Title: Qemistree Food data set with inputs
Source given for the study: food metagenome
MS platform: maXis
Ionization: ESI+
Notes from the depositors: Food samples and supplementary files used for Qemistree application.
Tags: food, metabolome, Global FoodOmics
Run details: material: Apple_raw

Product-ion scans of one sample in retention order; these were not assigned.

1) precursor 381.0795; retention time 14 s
143.020(26)
149.030(17)
155.021(38)
156.037(14)
161.028(26)
171.043(13)
173.029(40)
174.033(18)
185.030(17)
191.040(37)
200.044(68)
201.015(28)
201.052(65)
202.060(24)
203.052(1000)
204.057(35)
205.068(139)
219.025(33)
221.061(12)
241.076(13)
265.080(18)
381.080(548)

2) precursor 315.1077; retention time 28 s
74.026(28)
105.033(302)
133.061(120)
134.047(38)
149.059(1000)
150.062(93)
155.031(35)
315.105(564)

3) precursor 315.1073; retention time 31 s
105.034(291)
106.038(40)
120.083(36)
138.054(40)
149.059(1000)
150.063(159)
315.105(724)

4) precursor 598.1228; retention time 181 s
127.039(426)
139.041(474)
247.063(301)
255.017(270)
257.043(854)
275.058(252)
287.056(302)
289.072(226)
311.052(646)
313.068(372)
357.028(270)
365.053(216)
375.037(475)
409.095(401)
410.094(267)
431.081(238)
446.080(205)
449.085(1000)
450.086(239)
465.050(413)
483.060(619)
509.081(231)

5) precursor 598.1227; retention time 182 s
123.043(153)
127.041(346)
139.040(617)
163.040(229)
247.060(235)
257.044(877)
271.061(153)
275.054(238)
287.054(234)
311.054(535)
313.069(160)
357.030(241)
363.039(225)
365.053(253)
375.039(310)
409.092(480)
431.077(269)
446.075(177)
449.082(1000)
465.048(516)
483.058(589)
509.071(158)

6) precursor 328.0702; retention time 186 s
123.045(82)
139.039(1000)
140.046(62)
147.044(61)
165.023(51)
179.002(54)
184.005(68)
197.012(192)
209.013(114)
215.020(99)
227.023(117)
245.034(125)
255.026(48)

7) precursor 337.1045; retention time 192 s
119.050(161)
147.044(1000)
148.048(48)
337.106(226)

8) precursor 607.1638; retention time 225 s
123.041(51)
153.053(45)
303.003(43)
303.051(1000)
304.053(83)
317.082(111)
423.065(51)
607.164(263)

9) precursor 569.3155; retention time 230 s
303.048(118)
569.315(1000)

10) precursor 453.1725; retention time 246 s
185.040(68)
203.052(222)
281.108(42)
289.071(125)
291.121(326)
292.122(62)
303.053(109)
304.054(312)
325.097(44)
453.172(1000)

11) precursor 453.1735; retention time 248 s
85.029(92)
97.027(57)
107.048(161)
127.039(44)
169.051(38)
184.039(30)
225.009(32)
238.050(64)
243.017(53)
247.051(60)
275.092(94)
276.093(37)
303.056(31)
304.054(42)
313.035(196)
314.045(35)
331.049(1000)
332.051(160)
349.059(875)
350.066(90)
373.054(68)
453.173(63)

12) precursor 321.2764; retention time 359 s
139.080(39)
209.151(1000)
210.152(100)
321.276(223)

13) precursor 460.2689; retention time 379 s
91.056(49)
107.087(68)
119.086(1000)
120.091(113)
135.080(350)
136.081(48)
147.066(41)

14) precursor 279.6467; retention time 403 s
104.108(212)
112.993(142)
124.999(1000)
136.932(124)
139.031(147)
149.019(94)
162.944(114)
172.953(174)
180.957(128)
181.023(190)
184.072(838)
198.966(223)
216.977(200)
240.098(228)

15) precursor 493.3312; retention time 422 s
104.108(209)
184.029(49)
184.073(1000)
185.077(49)
313.276(54)

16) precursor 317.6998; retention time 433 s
105.035(325)
149.059(1000)
150.061(96)
216.153(131)
225.159(154)
234.164(67)
247.154(55)

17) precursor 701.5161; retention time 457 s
81.073(46)
85.103(41)
95.085(45)
109.101(66)
123.118(36)
155.009(37)
183.041(97)
184.072(425)
185.076(52)
239.234(54)
245.228(37)
263.239(76)
313.274(131)
314.275(38)
337.272(44)
573.486(121)
574.482(66)
575.504(1000)
576.507(503)
577.511(118)
698.443(42)
699.444(49)

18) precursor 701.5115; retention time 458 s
81.072(28)
95.088(45)
97.099(42)
123.115(43)
127.014(28)
135.120(37)
137.133(51)
149.132(43)
161.133(32)
183.042(141)
184.073(313)
239.237(115)
261.222(34)
263.235(78)
313.272(97)
337.269(105)
573.490(128)
574.488(58)
575.407(28)
575.504(1000)
576.505(458)
577.512(127)

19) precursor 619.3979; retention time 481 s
147.044(39)
289.942(61)
331.956(76)
333.950(39)
351.960(73)
352.947(31)
353.958(31)
373.968(35)
391.973(40)
393.971(189)
395.966(46)
413.975(116)
415.972(127)
437.344(34)
455.986(164)
457.983(49)
475.993(224)
477.988(324)
478.985(40)
540.005(1000)
541.010(80)
558.015(362)

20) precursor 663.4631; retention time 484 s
184.074(228)
337.102(38)
519.411(13)
520.418(13)
622.027(33)
623.031(14)
663.465(1000)

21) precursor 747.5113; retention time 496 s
109.101(50)
137.131(42)
148.996(90)
184.072(75)
239.241(42)
245.223(50)
263.237(87)
313.276(63)
337.273(138)
338.280(42)
575.504(1000)
576.504(382)
577.514(106)
601.514(53)
602.519(43)
603.532(149)
621.510(40)
623.499(41)
745.475(268)

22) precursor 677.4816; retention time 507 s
183.045(25)
184.074(74)
337.108(26)
365.137(120)
551.507(44)
552.513(26)
576.515(26)
677.482(1000)

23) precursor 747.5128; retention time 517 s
95.086(83)
109.103(29)
135.117(38)
148.997(127)
184.071(34)
239.235(48)
245.228(32)
263.237(72)
313.276(72)
337.274(61)
467.256(47)
573.491(51)
575.394(31)
575.504(1000)
576.508(392)
577.511(70)
601.513(67)
602.521(41)
603.528(93)
604.531(77)
623.507(74)
745.470(227)

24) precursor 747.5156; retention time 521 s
95.086(33)
123.117(41)
137.133(47)
148.997(197)
184.076(51)
239.238(83)
263.237(76)
313.273(63)
314.275(51)
337.275(93)
338.267(33)
467.258(50)
575.504(1000)
576.509(393)
577.510(113)
601.521(122)
603.529(148)
604.543(77)
605.541(37)
623.507(64)
624.505(34)
745.476(188)

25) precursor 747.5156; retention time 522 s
95.087(61)
109.102(65)
123.119(68)
148.997(181)
195.003(42)
239.239(106)
263.238(64)
313.277(63)
337.277(93)
467.252(41)
575.505(1000)
576.506(451)
577.511(115)
599.499(37)
601.517(136)
602.518(40)
603.539(138)
604.541(93)
621.488(37)
623.498(105)
624.503(41)
745.477(306)

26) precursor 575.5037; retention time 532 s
83.087(51)
95.084(187)
107.084(85)
109.099(114)
121.099(65)
123.116(101)
135.115(50)
137.134(87)
151.148(55)
175.150(58)
239.236(148)
263.234(103)
573.489(55)
575.500(1000)

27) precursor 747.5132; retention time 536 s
109.103(80)
148.997(355)
170.981(47)
239.238(41)
263.233(54)
313.276(70)
337.272(110)
467.253(97)
489.237(47)
575.502(1000)
576.509(389)
577.514(104)
599.501(51)
601.523(178)
602.520(62)
603.536(270)
604.534(129)
605.539(50)
619.463(41)
621.492(64)
623.499(152)
745.479(639)

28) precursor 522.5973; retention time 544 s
519.443(52)
522.599(1000)

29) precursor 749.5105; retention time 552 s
135.118(59)
148.996(665)
167.006(77)
263.234(81)
337.274(104)
467.260(83)
469.268(54)
575.505(1000)
576.505(481)
577.519(163)
599.506(65)
601.522(133)
602.520(91)
603.518(93)
621.485(93)
622.485(54)
623.500(369)
624.505(174)
625.510(65)
746.478(358)
747.496(310)
749.515(522)

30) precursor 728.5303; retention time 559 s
81.070(28)
95.087(28)
109.101(33)
123.117(78)
135.115(31)
148.997(85)
183.040(64)
184.073(42)
247.239(34)
263.239(88)
265.251(36)
319.265(33)
337.276(94)
339.290(86)
577.510(48)
598.493(34)
599.501(332)
600.508(142)
601.519(1000)
602.522(411)
603.526(141)
725.503(95)
